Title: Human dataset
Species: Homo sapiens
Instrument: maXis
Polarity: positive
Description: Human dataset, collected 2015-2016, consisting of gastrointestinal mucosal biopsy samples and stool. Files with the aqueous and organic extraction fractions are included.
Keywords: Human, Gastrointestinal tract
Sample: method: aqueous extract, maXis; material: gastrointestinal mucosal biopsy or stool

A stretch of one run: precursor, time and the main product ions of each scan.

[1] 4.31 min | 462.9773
110.071	1.00
116.068	0.22
120.079	0.61
129.104	0.21
130.086	0.24
136.075	0.97
137.079	0.23
166.061	0.40
174.092	0.17
195.087	0.20
207.123	0.20
225.097	0.32
235.119	0.35
237.124	0.30
246.177	0.18
257.138	0.18
283.143	0.18
351.137	0.22

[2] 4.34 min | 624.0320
393.970	0.03
413.975	0.02
455.985	0.03
475.991	0.03
477.987	0.06
540.005	0.12
558.014	0.03
622.029	1.00
624.031	0.02

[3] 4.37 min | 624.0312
393.969	0.03
415.971	0.02
455.985	0.02
475.992	0.03
477.987	0.04
540.005	0.12
558.015	0.04
622.029	1.00
624.031	0.02

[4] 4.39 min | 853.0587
104.054	0.40
185.090	0.23
230.113	0.21
256.129	0.39
292.077	0.51
305.098	0.44
339.167	0.31
357.175	0.30
402.245	0.25
408.106	0.45
431.142	0.41
465.127	1.00
466.132	0.37
467.125	0.28
485.236	0.33
536.164	0.24
768.886	0.37
769.393	0.25

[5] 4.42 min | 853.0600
104.053	0.49
159.075	0.36
167.079	0.35
212.104	0.35
235.057	0.30
238.118	0.57
240.140	0.28
256.128	0.44
258.092	0.34
292.079	0.93
305.097	0.83
339.161	0.30
357.171	0.58
431.140	0.42
465.128	1.00
588.308	0.41
769.395	0.42
838.440	0.35

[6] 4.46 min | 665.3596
110.069	0.06
120.080	0.06
129.099	0.13
146.062	0.06
183.141	0.07
213.084	0.08
226.079	0.07
226.155	0.08
228.131	0.09
233.091	0.10
337.291	0.06
387.154	0.09
459.238	0.06
476.210	0.06
540.003	0.17
602.010	0.09
622.028	1.00
623.026	0.20

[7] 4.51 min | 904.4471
129.102	0.19
136.076	0.19
157.057	0.13
195.114	0.20
199.109	0.13
204.086	0.13
216.132	0.17
243.139	0.15
280.165	0.13
297.194	0.16
352.154	0.12
357.210	0.15
421.191	0.13
454.265	0.37
523.205	0.16
551.316	1.00
552.323	0.16
652.374	0.16

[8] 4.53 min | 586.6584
120.081	0.71
129.102	1.00
130.106	0.20
186.084	0.24
187.070	0.21
199.106	0.50
213.088	0.35
226.118	0.38
227.101	0.61
233.163	0.38
258.108	0.21
311.205	0.41
356.226	0.20
430.191	0.26
452.215	0.19
536.324	0.29
558.012	0.34
566.369	0.20

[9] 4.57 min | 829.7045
115.089	0.31
129.102	1.00
130.104	0.28
198.122	0.29
199.107	0.38
213.085	0.29
216.135	0.36
226.116	0.39
227.101	0.31
256.161	0.33
297.189	0.20
315.199	0.66
370.169	0.25
429.276	0.30
490.271	0.24
558.250	0.21
564.350	0.19
571.309	0.22

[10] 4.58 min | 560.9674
101.070	0.13
110.072	0.25
120.078	0.18
129.102	0.33
146.059	0.36
159.090	0.28
166.061	0.19
171.113	0.17
188.069	1.00
205.096	0.40
209.136	0.21
220.107	0.23
223.155	0.14
227.101	0.13
237.134	0.79
251.144	0.15
350.217	0.24
451.267	0.22

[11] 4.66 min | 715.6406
129.101	1.00
130.104	0.17
171.075	0.26
183.145	0.21
184.152	0.17
188.078	0.17
200.172	0.17
209.091	0.17
227.100	0.56
230.146	0.22
242.192	0.24
249.092	0.20
256.163	0.20
268.157	0.19
355.156	0.17
355.197	0.25
387.200	0.17
614.328	0.18

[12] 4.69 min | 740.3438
120.080	0.60
129.102	1.00
136.075	0.50
155.081	0.22
173.089	0.18
173.128	0.22
183.150	0.19
199.105	0.28
209.096	0.20
213.086	0.27
227.105	0.29
228.106	0.19
228.168	0.17
341.182	0.31
364.215	0.26
370.152	0.20
433.231	0.17
466.221	0.21

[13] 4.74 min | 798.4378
120.079	0.36
127.084	0.18
129.101	1.00
130.106	0.22
136.077	0.22
155.081	0.23
199.106	0.45
200.142	0.17
204.095	0.29
227.101	0.55
238.117	0.19
311.207	0.21
355.193	0.21
401.191	0.22
430.191	0.19
483.295	0.21
537.293	0.23
602.025	0.20

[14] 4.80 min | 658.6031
110.072	0.16
120.082	0.30
129.101	1.00
136.074	0.21
155.080	0.41
156.082	0.17
199.105	0.81
200.114	0.22
227.103	0.29
230.146	0.30
242.110	0.27
294.180	0.21
318.138	0.33
327.196	0.20
398.165	0.18
419.190	0.18
547.287	0.21
628.334	0.20

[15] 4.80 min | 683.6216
129.103	0.59
136.074	1.00
155.079	0.55
157.132	0.25
169.132	0.23
176.074	0.17
199.111	0.18
226.119	0.19
227.102	0.39
230.152	0.16
237.124	0.25
242.184	0.35
256.166	0.17
265.112	0.18
290.150	0.19
389.254	0.21
427.175	0.17
622.029	0.30

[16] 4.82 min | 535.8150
115.085	0.19
124.079	0.19
129.107	0.18
133.086	0.63
144.074	1.00
155.053	0.19
166.089	0.28
177.049	0.18
177.110	0.70
188.106	0.35
207.127	0.18
214.102	0.20
237.062	0.18
345.226	0.24
457.711	0.21
479.246	0.27
487.200	0.20
525.267	0.18

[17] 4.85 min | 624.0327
393.969	0.03
413.974	0.02
415.973	0.03
455.986	0.02
475.992	0.03
477.987	0.06
540.004	0.13
558.015	0.04
622.029	1.00
624.031	0.03

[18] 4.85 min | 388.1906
93.067	0.12
103.058	0.17
110.071	0.39
120.080	1.00
139.072	0.12
166.057	0.24
167.858	0.12
214.134	0.13
228.849	0.13
235.117	0.21
247.144	0.12
249.133	0.12
257.139	0.12
295.113	0.13
338.164	0.12
341.235	0.13
348.172	0.12
379.270	0.14

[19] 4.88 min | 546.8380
102.065	0.32
110.070	0.28
117.090	0.18
120.082	0.25
133.085	1.00
134.089	0.26
142.093	0.19
144.079	0.46
155.098	0.27
166.063	0.25
170.059	0.21
175.095	0.25
177.114	0.53
212.105	0.18
221.135	0.20
365.834	0.18
383.241	0.17
545.308	0.19

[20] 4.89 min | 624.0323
331.951	0.02
393.969	0.03
415.971	0.02
455.986	0.03
475.991	0.03
477.988	0.05
540.004	0.12
558.014	0.04
622.029	1.00
624.032	0.02

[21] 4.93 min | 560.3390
102.068	0.61
120.079	0.23
124.079	0.23
129.099	0.25
133.086	1.00
146.091	0.33
147.096	0.28
148.059	0.18
152.035	0.17
155.097	0.43
175.096	0.20
177.110	0.56
199.105	0.18
220.938	0.17
256.166	0.18
292.130	0.29
321.088	0.17
441.476	0.17

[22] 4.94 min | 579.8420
102.068	0.18
129.101	0.28
131.073	0.19
133.085	1.00
144.075	0.61
159.095	0.18
166.089	0.41
177.114	0.51
178.117	0.27
188.103	0.18
199.094	0.19
221.138	0.36
265.164	0.15
270.192	0.15
391.190	0.16
420.925	0.18
523.265	0.19
569.310	0.21

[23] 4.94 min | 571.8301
102.063	0.15
110.070	0.18
120.080	0.28
129.100	0.19
133.086	1.00
134.088	0.15
141.100	0.13
144.078	0.31
155.097	0.23
166.090	0.31
177.112	0.63
188.107	0.14
199.099	0.13
209.123	0.13
221.135	0.16
255.146	0.13
285.133	0.14
366.184	0.17

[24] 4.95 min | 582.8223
133.086	0.10
143.069	0.07
177.112	0.13
188.105	0.08
201.862	0.05
203.101	0.05
203.927	0.05
212.103	0.08
221.139	0.07
248.030	0.05
279.163	0.07
313.197	0.07
344.205	0.05
349.680	0.05
445.238	0.06
475.729	0.06
558.005	0.12
582.821	1.00

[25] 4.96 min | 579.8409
129.100	0.63
133.084	0.68
144.075	1.00
166.090	0.60
177.107	0.85
188.096	0.56
191.086	0.54
221.136	0.84
227.105	0.52
252.132	0.51
293.113	0.54
314.146	0.59
316.969	0.51
337.158	0.64
392.145	0.51
418.254	0.51
466.277	0.58
548.605	0.53

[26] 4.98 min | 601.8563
102.066	0.38
120.081	0.16
129.099	0.32
131.072	0.17
133.053	0.12
133.085	0.73
134.088	0.26
144.077	0.67
155.096	0.27
166.089	1.00
177.112	0.63
188.106	0.37
210.114	0.33
221.137	0.54
239.111	0.13
421.211	0.12
463.248	0.13
479.251	0.18

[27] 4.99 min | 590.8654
102.068	0.43
110.070	0.11
111.072	0.10
124.081	0.27
129.101	0.20
131.068	0.14
133.084	1.00
134.088	0.12
135.101	0.11
143.116	0.12
144.077	0.38
166.088	0.22
177.113	0.74
210.116	0.14
221.135	0.19
226.151	0.12
265.162	0.11
295.188	0.15

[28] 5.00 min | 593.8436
102.065	0.20
110.074	0.13
120.077	0.14
124.079	0.27
129.102	0.44
133.086	1.00
143.081	0.12
144.076	0.56
155.096	0.12
168.107	0.12
169.138	0.10
175.094	0.14
177.113	0.42
199.062	0.11
221.139	0.25
309.186	0.10
429.694	0.11
569.340	0.17

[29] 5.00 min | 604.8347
103.052	0.07
133.084	0.26
144.076	0.13
166.089	0.23
173.091	0.07
177.111	0.11
187.111	0.10
187.841	0.07
188.119	0.07
226.156	0.10
232.136	0.07
362.194	0.07
552.831	0.07
569.315	0.09
601.814	0.07
602.322	0.08
603.316	0.07
604.835	1.00

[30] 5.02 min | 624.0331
393.968	0.03
413.974	0.02
415.971	0.02
455.986	0.03
475.991	0.03
477.987	0.05
540.005	0.11
558.015	0.04
622.029	1.00
624.033	0.02

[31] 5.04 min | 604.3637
102.068	0.32
111.072	0.10
124.081	0.17
125.071	0.10
129.101	0.11
133.085	1.00
134.087	0.10
136.077	0.11
143.121	0.10
155.098	0.19
161.106	0.10
177.112	0.46
197.168	0.11
215.109	0.10
235.178	0.10
252.154	0.10
320.130	0.10
345.215	0.11

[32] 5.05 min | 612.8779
102.067	0.32
110.073	0.15
121.082	0.17
124.078	0.29
129.101	0.19
133.086	1.00
134.087	0.26
144.076	0.45
155.098	0.17
166.088	0.32
173.130	0.15
175.093	0.15
177.111	0.62
178.138	0.17
199.071	0.16
221.136	0.26
419.226	0.15
479.256	0.17

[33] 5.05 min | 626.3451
133.086	0.09
177.111	0.09
351.952	0.05
456.989	0.08
457.989	0.04
476.987	0.06
478.995	0.05
540.007	0.06
541.003	0.09
542.016	0.04
558.018	0.06
559.019	0.04
622.026	0.07
623.029	1.00
623.336	0.08
624.035	0.40
624.341	0.05
626.347	0.75

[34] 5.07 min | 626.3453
120.081	0.05
131.065	0.04
133.083	0.06
177.110	0.04
353.963	0.04
393.969	0.04
413.970	0.05
414.982	0.04
416.977	0.04
478.992	0.11
541.008	0.15
542.008	0.07
558.022	0.05
559.020	0.04
622.024	0.06
623.029	1.00
624.030	0.42
626.348	0.11

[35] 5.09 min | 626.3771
102.067	0.21
120.079	0.06
124.080	0.19
133.085	0.43
146.091	0.09
155.097	0.07
168.107	0.05
175.094	0.06
177.111	0.19
221.136	0.06
478.988	0.09
540.007	0.09
541.007	0.09
542.003	0.10
559.018	0.06
622.027	0.09
623.031	1.00
624.032	0.54

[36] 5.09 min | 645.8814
102.067	0.11
111.072	0.14
121.080	0.08
122.064	0.09
124.083	0.09
131.071	0.12
133.085	1.00
134.089	0.09
144.075	0.44
146.094	0.09
155.098	0.14
166.090	0.29
177.111	0.66
188.101	0.15
210.113	0.10
221.139	0.20
523.261	0.08
644.008	0.25

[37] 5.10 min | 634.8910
102.068	0.27
124.079	0.18
129.102	0.22
133.085	1.00
144.075	0.47
155.095	0.49
166.089	0.22
175.093	0.21
177.112	0.86
188.103	0.14
221.136	0.22
265.166	0.13
287.146	0.12
327.128	0.15
354.177	0.14
419.214	0.11
428.158	0.14
633.352	0.14

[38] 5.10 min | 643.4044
102.066	0.17
111.074	0.17
117.092	0.21
122.064	0.17
129.101	0.22
133.086	1.00
134.090	0.25
144.076	0.59
155.099	0.24
166.092	0.64
177.112	0.76
221.134	0.20
222.135	0.23
265.160	0.21
283.171	0.22
325.232	0.18
602.028	0.47
640.989	0.18

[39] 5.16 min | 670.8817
120.082	0.23
129.101	0.16
133.086	0.23
144.078	0.22
159.090	0.12
177.114	0.15
197.130	0.13
213.090	0.17
221.138	0.13
260.145	0.12
325.229	0.14
349.680	0.11
438.237	0.14
602.031	0.16
622.032	0.36
623.037	0.35
668.388	0.14
670.879	1.00

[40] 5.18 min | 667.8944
102.066	0.30
110.069	0.08
120.079	0.08
124.081	0.32
129.105	0.11
133.085	1.00
144.079	0.11
146.093	0.10
155.101	0.17
177.111	0.46
199.106	0.08
221.134	0.13
233.137	0.08
239.148	0.08
243.148	0.10
622.028	0.91
622.129	0.08
623.032	0.15

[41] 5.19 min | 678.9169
124.079	0.15
129.103	0.14
131.071	0.12
133.085	1.00
144.077	0.40
146.089	0.10
155.099	0.19
166.088	0.21
177.111	0.56
178.114	0.08
196.028	0.07
199.125	0.15
213.084	0.08
214.157	0.08
221.137	0.26
226.157	0.07
265.164	0.07
613.331	0.10

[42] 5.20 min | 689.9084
124.080	0.21
129.101	0.32
133.086	1.00
136.075	0.13
144.075	0.69
166.090	0.18
177.112	0.32
188.103	0.12
199.103	0.17
210.115	0.14
221.141	0.11
226.156	0.11
232.127	0.15
265.165	0.14
477.984	0.11
507.275	0.12
540.001	0.21
602.023	0.29

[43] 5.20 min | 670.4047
102.068	0.27
131.071	0.23
133.085	0.50
141.072	0.15
146.092	0.15
155.098	0.28
177.108	0.27
181.114	0.15
197.129	0.17
243.143	0.17
257.126	0.15
377.229	0.15
477.209	0.15
527.863	0.15
540.991	0.15
556.980	0.14
622.029	1.00
623.030	0.19

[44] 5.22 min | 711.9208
102.063	0.08
110.072	0.09
124.080	0.09
129.064	0.09
129.104	0.23
133.085	1.00
144.076	0.74
146.095	0.10
155.082	0.09
166.088	0.30
177.111	0.51
186.086	0.09
188.103	0.19
210.116	0.13
221.136	0.18
240.133	0.09
254.145	0.12
525.312	0.09

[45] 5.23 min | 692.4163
102.068	0.22
120.082	0.19
124.079	0.33
129.103	0.11
131.070	0.11
133.086	1.00
133.107	0.11
146.092	0.15
155.097	0.47
167.083	0.11
177.111	0.53
187.068	0.12
199.123	0.14
221.137	0.14
266.162	0.11
357.182	0.11
540.002	0.15
622.026	0.12

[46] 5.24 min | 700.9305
110.074	0.20
120.082	0.19
124.081	0.28
129.103	0.23
133.085	1.00
134.088	0.13
144.076	0.50
153.101	0.13
166.090	0.27
175.094	0.17
177.111	0.68
178.115	0.13
188.103	0.17
215.139	0.13
221.137	0.43
230.140	0.13
265.163	0.15
353.218	0.15

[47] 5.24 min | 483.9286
133.085	0.47
138.030	0.33
144.075	1.00
147.038	0.30
166.089	0.50
175.093	0.36
177.111	0.55
188.100	0.32
207.050	0.35
221.138	0.56
251.078	0.26
277.096	0.25
287.141	0.33
375.197	0.25
467.924	0.24
481.923	0.51
482.258	0.44
483.934	0.54

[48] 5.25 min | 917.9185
129.106	0.49
136.079	0.25
166.090	0.11
169.101	0.10
172.119	0.36
212.108	0.15
215.143	0.08
217.142	1.00
218.144	0.11
223.112	0.09
226.124	0.08
227.108	0.11
230.119	0.11
245.137	0.21
270.151	0.09
297.199	0.12
325.194	0.08
618.329	0.10

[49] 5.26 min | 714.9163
104.055	0.34
110.075	0.35
120.082	0.49
129.105	1.00
133.089	0.31
136.079	0.52
149.078	0.30
157.100	0.25
187.148	0.60
201.128	0.24
214.157	0.26
215.143	0.43
240.141	0.29
260.112	0.92
286.109	0.24
373.198	0.23
661.422	0.32
661.926	0.26

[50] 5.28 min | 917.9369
129.108	0.53
136.082	0.26
166.093	0.10
169.104	0.10
172.122	0.39
212.112	0.17
215.148	0.09
217.146	1.00
218.148	0.13
223.117	0.11
227.112	0.12
230.124	0.11
245.142	0.19
297.204	0.10
325.200	0.09
612.326	0.08
618.343	0.10
740.424	0.08

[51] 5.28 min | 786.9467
120.086	0.27
129.108	0.90
136.081	0.61
166.093	0.34
169.104	0.14
172.122	0.59
200.148	0.14
212.112	0.30
215.148	0.20
217.146	1.00
223.116	0.23
226.128	0.21
227.112	0.19
230.122	0.17
245.142	0.16
297.204	0.20
325.200	0.18
618.343	0.14

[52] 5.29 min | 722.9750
102.070	0.34
120.086	0.33
129.109	0.31
133.092	1.00
134.094	0.35
155.104	0.38
168.112	0.32
177.119	0.86
199.136	0.29
212.108	0.27
212.153	0.29
213.099	0.27
226.128	0.34
260.117	0.31
265.172	0.30
298.150	0.27
357.184	0.29
435.233	0.30

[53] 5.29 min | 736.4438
120.086	0.67
129.108	0.95
136.082	0.71
155.089	0.19
166.094	0.51
172.122	0.52
212.112	0.38
215.149	0.22
217.146	1.00
218.148	0.20
223.117	0.23
226.128	0.31
227.112	0.25
230.124	0.19
244.140	0.24
245.141	0.18
297.204	0.27
736.444	0.37

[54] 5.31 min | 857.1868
101.072	0.20
104.054	0.23
120.083	0.33
129.105	1.00
136.077	0.62
172.118	0.28
186.126	0.27
187.146	0.30
197.130	0.25
212.107	0.26
215.142	0.40
217.140	0.97
227.109	0.22
243.139	0.23
260.110	0.62
373.196	0.22
725.942	0.23
726.450	0.23

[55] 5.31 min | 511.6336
102.068	0.27
133.088	0.78
137.061	0.26
138.035	0.25
139.057	0.30
144.079	0.99
147.041	0.41
152.063	0.34
155.101	0.32
160.051	0.25
166.092	1.00
174.074	0.23
177.115	0.88
188.105	0.49
221.143	0.34
232.131	0.32
277.101	0.31
347.138	0.23

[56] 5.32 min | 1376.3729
129.103	0.37
136.077	0.21
172.117	0.46
200.149	0.20
217.139	1.00
218.142	0.28
226.124	0.25
230.114	0.21
244.138	0.19
247.135	0.20
297.199	0.24
325.188	0.23
329.183	0.30
343.201	0.28
569.314	0.21
612.310	0.23
740.409	0.28
741.399	0.20

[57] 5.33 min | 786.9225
120.082	0.32
129.104	0.96
136.077	0.65
166.088	0.27
169.099	0.17
172.117	0.50
199.108	0.18
212.105	0.28
215.140	0.22
217.139	1.00
223.109	0.20
226.121	0.20
227.105	0.22
230.116	0.19
245.134	0.17
270.147	0.16
297.194	0.18
325.190	0.22

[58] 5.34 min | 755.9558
120.081	1.00
129.066	0.68
129.104	0.95
133.087	0.99
136.076	0.89
144.080	0.81
146.097	0.61
197.170	0.50
201.121	0.44
212.102	0.65
221.142	0.86
231.126	0.61
241.104	0.43
243.136	0.56
258.114	0.42
337.182	0.50
563.273	0.48
604.297	0.44

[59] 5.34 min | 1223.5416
120.081	0.13
129.104	0.36
136.076	0.16
172.116	0.29
212.106	0.29
217.139	1.00
218.141	0.15
223.112	0.16
228.137	0.11
244.132	0.25
245.134	0.34
260.108	0.25
297.193	0.14
324.155	0.12
521.275	0.11
523.260	0.12
618.337	0.11
740.410	0.20

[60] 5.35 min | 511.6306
102.069	0.50
111.074	0.18
124.084	0.31
133.087	1.00
144.078	0.26
146.094	0.42
147.095	0.11
155.099	0.11
175.096	0.23
177.113	0.81
178.119	0.11
199.094	0.11
199.133	0.14
221.140	0.23
305.161	0.19
331.174	0.11
437.237	0.19
481.261	0.11
